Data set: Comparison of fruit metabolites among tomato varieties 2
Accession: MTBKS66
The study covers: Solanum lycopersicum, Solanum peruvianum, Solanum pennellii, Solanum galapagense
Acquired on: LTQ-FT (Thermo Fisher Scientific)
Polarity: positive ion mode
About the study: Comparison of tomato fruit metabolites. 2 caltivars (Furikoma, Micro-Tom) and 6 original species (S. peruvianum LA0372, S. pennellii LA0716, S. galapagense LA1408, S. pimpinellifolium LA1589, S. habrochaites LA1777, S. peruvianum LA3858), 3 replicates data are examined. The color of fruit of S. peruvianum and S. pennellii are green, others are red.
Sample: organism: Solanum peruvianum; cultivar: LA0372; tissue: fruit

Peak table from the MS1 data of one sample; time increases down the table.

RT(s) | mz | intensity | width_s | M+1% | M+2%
1817 | 381.035 | 1.9e4 | 80 | - | -
1817 | 308.000 | 1.7e4 | 137 | - | -
1817 | 470.357 | 1.3e4 | 24 | - | -
1817 | 539.621 | 1.2e4 | 66 | - | -
1819 | 143.118 | 9.5e3 | 12 | - | -
1821 | 612.207 | 9.3e3 | 32 | - | -
1823 | 235.182 | 2.1e4 | 9 | - | -
1823 | 810.878 | 1.0e4 | 34 | - | -
1823 | 810.933 | 9.1e3 | 24 | - | -
1823 | 377.045 | 6.6e3 | 13 | - | -
1823 | 236.114 | 6.3e3 | 25 | - | -
1827 | 142.097 | 4.7e4 | 24 | - | -
1827 | 207.159 | 9.7e3 | 52 | - | -
1827 | 235.210 | 4.8e3 | 34 | - | -
1829 | 309.997 | 1.3e4 | 13 | - | -
1829 | 359.749 | 1.0e4 | 50 | - | -
1829 | 269.809 | 1.0e4 | 30 | - | -
1829 | 271.188 | 6.4e3 | 8 | - | -
1829 | 235.167 | 3.0e3 | 15 | - | -
1833 | 143.118 | 9.2e3 | 24 | - | -
1837 | 545.943 | 1.0e4 | 25 | - | -
1839 | 469.353 | 2.8e4 | 8 | - | -
1839 | 359.744 | 8.1e3 | 32 | - | -
1841 | 269.812 | 1.0e4 | 30 | - | -
1841 | 195.088 | 8.2e3 | 30 | - | -
1843 | 377.041 | 6.5e4 | 110 | - | -
1843 | 198.185 | 1.5e4 | 43 | - | -
1845 | 266.232 | 3.4e4 | 47 | - | -
1845 | 230.248 | 2.2e4 | 8 | - | -
1845 | 294.264 | 8.1e3 | 39 | - | -
1847 | 812.418 | 1.1e4 | 87 | - | -
1847 | 391.284 | 6.4e3 | 40 | - | -
1849 | 541.281 | 2.6e4 | 154 | - | -
1849 | 612.208 | 6.9e3 | 14 | - | -
1849 | 266.230 | 5.4e3 | 20 | - | -
1850 | 142.097 | 4.7e4 | 26 | - | -
1850 | 249.206 | 2.7e4 | 40 | - | -
1850 | 1101.660 | 8.2e3 | 52 | - | -
1850 | 380.042 | 5.0e3 | 38 | - | -
1850 | 1118.684 | 4.6e3 | 22 | - | -
